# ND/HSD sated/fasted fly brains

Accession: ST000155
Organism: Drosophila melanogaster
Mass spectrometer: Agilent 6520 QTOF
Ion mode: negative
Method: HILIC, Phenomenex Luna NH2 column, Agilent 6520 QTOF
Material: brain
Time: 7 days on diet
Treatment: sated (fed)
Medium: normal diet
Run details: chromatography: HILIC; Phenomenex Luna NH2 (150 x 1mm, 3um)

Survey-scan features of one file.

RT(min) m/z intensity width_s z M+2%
21.04 374.854 7.9e2 50 - -
21.04 416.959 7.8e2 33 - -
21.06 293.891 1.6e3 47 - -
21.06 658.950 1.3e3 10 1 -
21.06 598.983 1.0e3 8 - -
21.06 401.993 1.0e3 10 - -
21.06 173.078 9.9e2 13 - -
21.06 562.958 9.7e2 10 1 -
21.06 248.975 7.0e2 24 - -
21.06 256.897 6.7e2 9 - -
21.08 440.873 1.5e3 35 - -
21.08 350.854 8.1e2 39 - -
21.08 254.955 7.9e2 9 - -
21.09 173.110 8.5e2 18 - -
21.11 214.917 1.2e3 18 - -
21.13 329.031 6.8e2 13 - -
21.13 318.884 6.6e2 8 - -
21.14 186.986 6.5e2 9 - -
21.16 1000.930 9.9e2 7 - -
21.19 314.887 8.7e2 16 - -
21.21 1041.046 9.9e2 20 - -
21.21 371.870 8.5e2 20 - -
21.24 165.136 1.2e3 6 - -
21.24 196.908 9.3e2 7 - -
21.24 311.902 8.5e2 40 - -
21.24 212.910 7.9e2 9 - -
21.28 143.106 7.7e2 15 - -
21.28 254.957 7.3e2 29 - -
21.29 354.854 1.0e3 82 - -
21.31 601.322 1.5e3 9 1 -
21.31 259.921 1.2e3 66 - -
21.31 490.801 8.2e2 28 - -
21.31 656.790 7.4e2 36 - -
21.31 313.898 7.0e2 10 - -
21.33 208.935 2.1e3 39 - -
21.33 260.920 1.1e3 9 - -
21.33 137.025 7.7e2 13 - -
21.34 577.816 9.1e2 25 - -
21.34 374.853 7.5e2 18 - -
21.34 198.954 6.8e2 11 - -
21.36 275.018 1.7e3 11 - -
21.36 535.809 1.1e3 30 - -
21.36 416.872 7.6e2 19 - -
21.36 353.856 6.9e2 40 - -
21.38 473.844 1.4e3 52 - -
21.38 270.932 6.8e2 5 - -
21.39 364.888 9.9e2 34 - -
21.39 173.077 9.1e2 7 - -
21.39 208.068 7.7e2 22 - -
21.41 288.911 1.6e3 30 - -
21.43 214.913 1.3e3 30 - -
21.44 432.826 7.2e2 37 - -
21.46 413.827 7.6e2 8 - -
21.48 176.928 1.3e3 6 - -
21.48 500.838 9.4e2 48 - -
21.48 533.811 9.0e2 26 - -
21.49 656.789 7.9e2 26 - -
21.49 177.040 6.5e2 5 - -
21.51 413.878 6.8e2 10 - -
21.53 198.953 9.2e2 7 - -
21.54 414.872 2.1e3 66 - -
21.54 330.901 1.0e3 9 - -
21.54 260.916 8.4e2 13 - -
21.56 517.851 8.2e2 64 - -
21.58 138.941 1.1e3 12 - -
21.59 212.913 9.7e2 29 - -
21.59 742.067 7.3e2 10 - -
21.59 458.966 7.2e2 6 - -
21.61 171.138 7.5e2 21 - -
21.61 129.018 7.2e2 13 - -
21.63 111.011 1.4e3 12 - -
21.63 450.946 1.0e3 20 - -
21.63 219.019 7.0e2 8 - -
21.64 373.973 1.0e3 14 - -
21.64 248.972 6.5e2 28 - -
21.66 417.097 2.1e3 16 - -
21.66 234.992 9.8e2 8 - -
21.66 431.113 8.5e2 6 - -
21.66 374.969 6.6e2 7 - -
21.66 285.048 6.5e2 28 - -
21.68 455.972 1.5e3 19 - -
21.68 90.019 1.3e3 12 - -
21.68 371.971 1.3e3 11 - -
21.68 152.047 1.2e3 14 - -
21.68 533.948 7.0e2 10 - -
21.69 179.030 1.9e3 15 - -
21.69 508.948 1.3e3 13 1 -
21.69 500.842 8.8e2 8 - -
21.69 89.044 8.2e2 17 - -
21.69 386.986 7.6e2 13 - -
21.71 199.045 1.7e3 10 - -
21.71 586.925 7.7e2 14 - -
21.71 253.022 7.0e2 6 - -
21.73 457.968 1.3e3 19 - -
21.74 371.976 1.2e3 19 - -
21.76 534.943 1.9e3 24 1 -
21.78 372.861 9.8e2 6 - -
21.78 354.851 6.9e2 16 - -
21.79 254.959 8.0e2 25 - -
21.79 155.059 7.0e2 7 - -
21.81 374.858 9.3e2 23 - -
21.83 173.075 1.1e3 17 - -
21.84 260.919 1.1e3 22 - -
21.84 553.815 7.5e2 13 1 -
21.86 1030.012 9.5e2 144 - -
21.86 350.849 7.4e2 9 - -
21.86 233.042 6.7e2 9 - -
21.88 272.879 1.2e3 16 - -
21.88 413.822 8.5e2 10 - -
21.89 184.986 1.6e3 18 - -
21.89 255.233 1.1e3 21 - -
21.89 176.979 9.0e2 19 - -
21.91 1002.919 1.1e3 10 - -
21.91 134.973 9.7e2 14 - -
21.93 416.868 7.5e2 20 - -
21.94 330.904 1.1e3 6 - -
21.94 275.878 6.7e2 17 - -
21.96 314.896 7.5e2 10 - -
21.99 294.995 9.7e2 8 - -
21.99 1030.007 8.2e2 7 - -
21.99 499.842 6.6e2 11 - -
22.01 272.881 1.5e3 56 - -
22.01 216.916 7.2e2 41 - -
22.01 317.890 6.7e2 15 - -
22.03 379.987 7.8e2 16 - -
22.04 138.939 1.6e3 23 - -
22.04 94.981 1.1e3 20 - -
22.04 171.139 8.5e2 21 - -
22.06 371.868 8.4e2 24 - -
22.06 380.987 7.4e2 17 - -
22.08 176.982 7.1e2 6 - -
22.09 494.933 7.8e2 14 - -
22.09 329.029 6.8e2 25 - -
22.11 143.109 7.6e2 29 - -
22.13 441.872 1.0e3 59 - -
22.13 254.955 9.8e2 34 - -
22.13 657.796 6.8e2 36 - -
22.13 236.912 6.6e2 23 - -
22.14 121.130 1.4e3 81 - -
22.14 254.907 1.3e3 55 - -
22.14 287.913 1.0e3 40 - -
22.14 497.902 1.0e3 8 - -
22.14 383.897 8.8e2 7 - -
22.16 176.932 1.5e3 34 - -
22.16 318.888 1.4e3 35 - -
22.16 196.904 1.4e3 16 - -
22.16 150.937 1.2e3 21 - -
22.16 260.918 1.1e3 32 - -
22.16 165.135 1.0e3 51 - -
22.16 557.864 9.0e2 11 - -
22.16 403.908 8.2e2 9 - -
22.16 276.883 7.1e2 14 - -
22.18 214.916 1.8e3 9 - -
22.18 330.903 1.2e3 9 - -
22.18 255.235 1.0e3 21 - -
22.18 497.894 9.7e2 12 - -
22.19 358.880 1.4e3 87 - -
22.19 176.047 1.0e3 16 - -
22.19 283.263 7.9e2 11 - -
22.19 350.856 7.7e2 9 - -
22.19 419.919 7.7e2 8 - -
22.19 115.077 6.9e2 5 - -
22.19 339.896 6.6e2 49 - -
22.21 59.015 7.3e2 21 - -
22.23 402.910 6.5e2 12 - -
22.24 372.970 8.6e2 46 - -
22.26 270.930 8.8e2 7 - -
22.26 520.847 8.2e2 48 - -
22.28 1030.007 8.0e2 9 - -
22.29 431.834 6.7e2 11 - -
22.33 212.910 1.2e3 42 - -
22.33 123.035 6.9e2 21 - -
22.34 176.930 1.3e3 7 - -
22.34 432.833 7.7e2 9 - -
22.36 191.019 1.4e3 20 - -
22.36 432.828 7.9e2 13 - -
22.36 356.845 7.0e2 20 - -
22.38 413.875 1.1e3 25 - -
22.38 306.075 9.9e2 16 - -
22.38 167.024 7.6e2 30 - -
22.38 275.878 6.7e2 10 - -
22.38 760.758 6.5e2 19 - -
22.39 364.889 1.1e3 67 - -
22.39 734.770 6.7e2 35 1 -
22.41 413.823 8.5e2 14 - -
22.41 143.107 7.9e2 16 - -
22.41 313.903 6.8e2 7 - -
22.43 98.952 1.4e3 47 - -
22.44 270.930 6.9e2 8 - -
22.48 415.876 1.1e3 9 - -
22.48 550.771 6.5e2 69 - -
22.48 554.819 6.5e2 12 - -
22.48 366.893 6.5e2 16 - -
22.49 198.956 6.6e2 4 - -
22.53 233.044 8.1e2 9 - -
22.53 283.263 6.9e2 15 - -
22.54 1002.922 1.2e3 51 - -
22.56 343.995 1.8e3 67 - -
22.56 442.866 8.3e2 13 - -
22.56 516.796 6.8e2 9 - -
